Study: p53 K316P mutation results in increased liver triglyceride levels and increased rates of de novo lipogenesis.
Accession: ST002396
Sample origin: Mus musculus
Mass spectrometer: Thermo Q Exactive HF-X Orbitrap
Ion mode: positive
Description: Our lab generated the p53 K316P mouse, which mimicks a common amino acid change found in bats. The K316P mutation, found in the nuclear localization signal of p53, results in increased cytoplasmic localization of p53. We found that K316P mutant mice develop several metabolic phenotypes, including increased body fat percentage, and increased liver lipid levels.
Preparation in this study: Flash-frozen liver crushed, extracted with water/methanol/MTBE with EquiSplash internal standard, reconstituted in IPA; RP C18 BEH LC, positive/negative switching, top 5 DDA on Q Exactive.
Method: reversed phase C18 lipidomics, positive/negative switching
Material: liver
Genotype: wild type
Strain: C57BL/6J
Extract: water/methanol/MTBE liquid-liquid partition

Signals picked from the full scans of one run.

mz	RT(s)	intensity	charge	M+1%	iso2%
1403.995	853	6.3e6	-	-	-
1425.978	853	6.2e6	-	-	-
865.725	854	3.1e7	1	68	-
679.566	854	1.2e7	1	54	-
714.620	854	1.1e7	-	-	-
808.739	854	1.0e7	-	-	-
1077.930	854	8.2e6	-	-	-
1034.910	854	7.1e6	-	-	-
758.569	854	5.4e6	-	-	-
994.880	855	2.7e7	1	66	28
677.551	855	2.6e7	1	56	-
959.807	855	2.4e7	1	65	-
615.535	855	1.8e7	-	-	-
537.488	855	1.7e7	1	57	-
981.790	855	1.4e7	1	54	-
616.539	855	1.4e7	-	-	-
843.745	855	1.2e7	-	-	-
894.755	855	1.2e7	1	74	-
613.520	855	1.2e7	-	-	-
971.744	855	8.4e6	1	87	-
918.760	855	7.1e6	-	-	-
917.756	855	6.4e6	-	-	-
1021.901	855	5.8e6	-	-	-
931.852	855	4.7e6	-	-	-
1000.834	857	3.3e7	1	79	-
945.729	857	3.1e7	1	66	27
869.760	857	3.1e7	-	-	-
1051.915	857	1.7e7	1	70	-
892.848	857	9.4e6	-	-	-
966.845	857	8.7e6	1	61	-
980.863	857	6.2e6	-	-	-
1449.981	857	5.3e6	-	-	-
944.771	857	3.1e6	-	-	-
1002.846	858	3.1e7	-	-	-
982.881	858	2.4e7	1	75	-
1025.899	858	2.2e7	-	-	-
1008.897	858	2.0e7	1	62	24
1780.542	858	1.7e7	1	68	-
1811.513	858	1.1e7	1	61	-
287.237	858	1.0e7	-	-	-
